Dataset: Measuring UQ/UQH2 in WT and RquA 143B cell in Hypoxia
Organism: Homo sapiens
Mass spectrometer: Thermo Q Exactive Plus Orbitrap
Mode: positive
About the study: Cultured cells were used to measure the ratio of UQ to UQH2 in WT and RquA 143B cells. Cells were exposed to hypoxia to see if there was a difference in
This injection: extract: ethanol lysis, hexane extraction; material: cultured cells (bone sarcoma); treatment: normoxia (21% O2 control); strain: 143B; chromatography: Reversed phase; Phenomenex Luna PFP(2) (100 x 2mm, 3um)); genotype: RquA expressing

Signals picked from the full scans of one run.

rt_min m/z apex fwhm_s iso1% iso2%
0.11 632.636 2.5e5 1 41 -
0.11 704.569 2.3e5 6 - -
0.17 632.637 1.8e5 1 40 -
0.28 663.453 4.3e5 1 44 12
0.28 632.636 2.2e5 1 47 -
0.28 701.408 1.9e5 1 36 -
0.28 647.458 1.8e5 1 51 -
0.31 632.636 4.0e5 1 46 16
0.31 630.623 3.7e5 1 - -
0.31 701.409 3.0e5 1 - -
0.33 632.636 2.6e5 1 40 -
0.34 704.513 3.2e5 1 - -
0.35 704.535 3.2e5 12 - -
0.39 701.409 2.8e5 1 - -
0.46 630.622 2.2e5 2 - -
0.46 701.412 2.2e5 1 - -
0.47 731.613 2.7e5 10 - -
0.47 692.559 1.9e6 10 43 11
0.47 706.530 9.7e5 19 - -
0.47 614.623 9.2e5 2 41 13
0.47 612.608 8.2e5 2 50 -
0.47 704.515 6.5e5 9 - -
0.47 776.632 5.2e5 8 - -
0.47 842.668 3.2e5 7 - -
0.47 632.635 2.7e5 2 42 -
0.47 791.622 2.2e5 7 - -
0.47 730.551 2.1e5 10 - -
0.47 817.691 3.5e5 4 - -
0.47 802.643 2.0e5 8 47 -
0.48 838.643 3.3e5 4 - -
0.48 608.385 2.3e5 1 27 9
0.53 701.410 4.1e5 1 - -
0.54 838.652 1.9e5 1 - -
0.54 887.564 2.7e5 21 - -
0.54 632.636 2.1e5 2 43 -
0.55 627.535 6.1e5 16 42 -
0.55 904.591 3.3e5 16 59 24
0.59 701.408 1.9e5 1 48 -
0.59 705.586 1.9e5 1 - -
0.65 801.645 1.9e5 1 - -
0.68 838.651 1.8e5 3 - -
0.68 705.588 3.6e5 7 - -
0.68 790.634 5.6e5 6 - -
0.71 792.555 1.9e6 9 51 -
0.71 835.604 3.1e5 8 - -
0.71 801.651 1.9e5 9 - -
0.72 632.636 2.6e5 1 41 -
0.72 630.623 2.1e5 0 45 -
0.73 838.650 2.2e5 3 39 -
0.73 791.559 1.7e5 5 - -
0.74 782.570 8.8e5 6 46 -
0.74 808.584 6.6e5 7 52 -
0.74 742.571 6.2e5 6 45 -
0.74 818.601 5.1e5 6 53 -
0.74 714.541 3.3e5 5 46 -
0.74 909.546 3.5e5 5 57 25
0.74 740.557 2.0e5 5 49 -
0.75 879.587 1.7e5 4 - -
0.75 814.540 3.9e5 1 - -
0.76 850.551 2.7e5 5 46 -
0.76 628.860 2.1e5 2 23 -
0.76 760.814 3.5e5 2 - -
0.76 828.810 2.8e5 2 - -
0.76 931.525 2.3e5 3 71 -
0.76 696.848 1.8e5 2 28 14
0.76 634.877 3.4e6 2 11 -
0.76 702.865 2.6e6 2 12 4
0.76 770.852 1.9e6 2 13 5
0.76 838.836 1.5e6 2 14 5
0.76 906.827 1.3e6 2 15 5
0.76 974.815 9.4e5 2 16 7
0.76 624.848 5.2e5 2 11 35
0.76 692.835 4.4e5 2 11 36
0.76 644.832 3.7e5 2 13 16
0.76 712.819 2.9e5 2 14 16
0.76 896.798 2.5e5 2 18 40
0.76 964.785 2.2e5 2 18 39
0.76 780.804 2.1e5 2 15 16
0.76 916.785 1.7e5 2 21 11
0.77 848.792 1.9e5 2 15 -
0.77 864.602 1.8e5 3 - -
0.77 814.538 4.1e5 2 50 -
0.77 878.584 3.6e5 3 - -
0.77 837.699 3.2e5 3 - -
0.77 876.566 2.1e5 4 48 -
0.78 798.628 1.7e5 1 - -
0.78 650.852 2.2e5 1 - -
0.80 852.589 2.1e5 1 - -
0.80 800.554 2.0e5 1 42 -
0.80 834.601 7.4e5 73 - -
0.80 826.568 7.4e5 2 47 24
0.80 758.571 6.2e5 23 46 -
0.80 798.542 4.2e5 2 - -
0.80 824.541 4.0e5 2 48 -
0.80 730.520 2.7e5 2 - -
0.80 756.551 2.4e5 7 45 -
0.80 830.512 1.7e5 2 55 -
0.83 678.509 3.6e5 22 - -
0.83 884.597 4.5e5 2 49 15
0.84 838.631 1.7e5 4 - -
0.84 792.555 2.0e6 23 - -
0.84 813.676 6.2e5 4 - -
0.84 726.543 2.7e5 46 - -
0.84 705.587 2.6e5 16 - -
0.84 731.616 1.8e5 5 - -
0.84 706.534 4.5e5 80 43 11
0.84 704.517 3.6e5 31 - -
0.84 703.575 2.5e5 23 - -
0.85 840.562 7.6e5 2 46 10
0.86 793.558 1.0e6 23 - -
0.86 904.592 2.5e5 23 - -
0.86 817.689 2.0e5 2 - -
0.87 768.554 1.5e6 1 48 -
0.87 751.534 5.0e5 3 - -
0.89 647.459 1.7e5 1 49 11
0.89 752.520 1.4e6 3 42 -
0.89 663.453 5.8e5 2 - -
0.91 708.489 2.0e6 2 40 11
0.91 776.637 2.7e5 36 - -
0.92 817.699 2.1e5 3 - -
0.93 664.463 2.9e6 2 38 10
0.93 838.649 1.8e5 3 - -
0.93 705.608 2.4e5 2 - -
0.95 731.614 1.7e5 2 - -
0.96 790.636 4.7e5 17 - -
0.96 620.437 3.4e6 2 36 9
0.96 732.556 4.2e5 80 44 -
0.96 817.701 2.2e5 7 - -
0.99 838.631 1.7e5 1 - -
1.09 838.647 2.2e5 13 - -
1.09 705.588 2.0e5 2 - -
1.16 632.637 2.3e5 12 49 -
1.16 630.627 2.0e5 12 44 -
1.17 738.543 2.0e5 37 - -
1.18 790.625 4.6e5 85 - -
1.19 705.603 2.4e5 30 - -
1.23 750.547 2.7e5 1 - -
1.25 817.700 2.6e5 7 - -
1.25 692.559 1.5e6 71 44 -
1.25 835.603 3.8e5 72 - -
1.25 750.546 2.7e5 2 - -
1.27 627.535 4.9e5 72 - -
1.30 730.548 3.2e5 78 - -
1.30 628.536 2.3e5 63 - -
1.30 813.695 6.7e5 44 - -
1.30 817.700 2.6e5 4 - -
1.30 750.522 2.6e5 2 - -
1.31 632.636 2.5e5 1 44 13
1.32 750.540 2.1e5 13 - -
1.40 790.538 2.2e5 20 - -
1.45 768.556 5.1e6 47 48 -
1.45 718.559 1.5e6 57 - -
1.45 770.582 8.3e5 57 - -
1.48 663.451 3.6e5 1 44 11
1.53 701.410 2.6e5 1 - -
1.53 614.623 3.5e5 21 44 15
1.53 612.608 2.9e5 31 44 -
1.55 719.564 6.7e5 57 - -
1.59 704.529 1.7e5 4 - -
1.61 704.542 1.7e5 2 - -
1.63 812.616 1.1e6 80 - -
1.63 817.702 2.7e5 27 - -
1.66 790.541 1.9e5 2 - -
1.69 663.453 4.6e5 2 47 13
1.80 862.633 2.3e5 8 - -
1.80 603.534 1.8e5 74 - -
1.91 817.686 2.0e5 6 - -
2.09 658.622 3.7e5 3 - -
2.09 663.570 8.9e5 2 37 9
2.10 657.549 2.1e5 2 - -
2.10 662.578 2.0e5 2 - -
2.12 632.637 2.1e5 25 42 -
2.14 776.545 1.2e6 22 55 -
2.18 794.582 1.1e6 34 - -
2.18 745.574 6.7e5 34 - -
2.19 744.571 1.4e6 34 - -
2.19 795.586 6.1e5 34 - -
2.20 801.648 2.5e5 18 - -
2.20 663.451 3.2e5 1 - -
2.20 701.410 2.6e5 1 - -
2.22 717.556 1.9e5 16 - -
2.23 674.459 1.8e5 4 - -
2.23 817.695 2.7e5 9 - -
2.27 632.637 2.2e5 1 47 19
2.27 630.624 1.8e5 1 47 -
2.41 614.623 4.7e5 4 45 15
2.41 612.609 3.5e5 3 47 -
2.51 776.564 7.1e5 6 - -
2.52 663.452 3.2e5 1 - -
2.52 722.605 3.4e5 34 18 -
2.53 756.553 7.0e5 15 - -
2.53 799.651 2.4e5 75 - -
2.54 807.574 4.5e5 71 - -
2.54 801.652 2.6e5 16 - -
2.54 840.658 1.7e5 25 - -
2.55 796.620 2.3e6 34 50 -
2.55 810.600 1.8e6 34 49 -
2.55 742.573 3.9e5 7 47 -
2.55 818.597 3.3e5 7 54 -
2.55 757.556 3.1e5 29 - -
